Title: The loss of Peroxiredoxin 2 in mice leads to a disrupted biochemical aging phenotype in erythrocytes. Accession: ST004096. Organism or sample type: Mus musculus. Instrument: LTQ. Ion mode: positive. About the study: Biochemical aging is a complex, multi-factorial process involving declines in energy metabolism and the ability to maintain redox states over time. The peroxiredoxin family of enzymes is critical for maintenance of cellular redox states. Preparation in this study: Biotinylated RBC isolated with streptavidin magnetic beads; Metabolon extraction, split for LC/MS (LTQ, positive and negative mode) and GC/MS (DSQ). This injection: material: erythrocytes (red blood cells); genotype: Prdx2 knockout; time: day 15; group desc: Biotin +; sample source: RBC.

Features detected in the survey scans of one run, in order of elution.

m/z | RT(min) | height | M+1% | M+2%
394.4 | 0.14 | 2.2e4 | - | -
179.0 | 0.53 | 2.3e4 | - | -
105.0 | 0.53 | 8.7e4 | 14 | -
165.0 | 0.53 | 5.2e4 | - | -
136.3 | 0.53 | 2.6e4 | - | -
139.0 | 0.54 | 4.3e4 | - | -
149.0 | 0.54 | 4.2e4 | - | -
119.0 | 0.55 | 6.2e4 | - | -
120.2 | 0.55 | 1.9e4 | - | -
138.1 | 0.56 | 2.2e4 | - | -
133.1 | 0.57 | 7.3e4 | - | -
146.2 | 0.58 | 4.0e4 | - | -
298.2 | 0.58 | 3.8e4 | - | -
145.1 | 0.58 | 2.6e4 | - | -
239.1 | 0.58 | 1.6e4 | - | -
289.0 | 0.58 | 1.2e4 | - | -
388.7 | 0.58 | 1.1e4 | - | -
237.0 | 0.59 | 1.2e4 | - | -
173.1 | 0.60 | 3.9e4 | - | -
255.1 | 0.60 | 2.2e4 | - | -
836.5 | 0.60 | 1.6e4 | - | -
378.8 | 0.61 | 6.3e4 | - | -
327.8 | 0.61 | 1.8e4 | - | -
446.7 | 0.62 | 4.8e4 | - | -
155.0 | 0.62 | 4.3e4 | - | -
514.7 | 0.62 | 3.7e4 | - | -
765.5 | 0.62 | 2.9e4 | - | -
343.8 | 0.62 | 2.3e4 | - | -
740.2 | 0.62 | 1.9e4 | - | -
860.4 | 0.62 | 1.2e4 | - | -
700.5 | 0.62 | 4.0e4 | - | -
818.5 | 0.62 | 3.1e4 | 18 | -
650.6 | 0.62 | 2.4e4 | 23 | -
229.1 | 0.62 | 2.2e4 | - | -
430.8 | 0.62 | 2.0e4 | - | -
807.6 | 0.62 | 1.8e4 | - | -
566.5 | 0.62 | 1.7e4 | - | -
916.5 | 0.62 | 1.5e4 | - | -
776.3 | 0.62 | 1.4e4 | - | -
664.5 | 0.63 | 8.1e4 | 32 | -
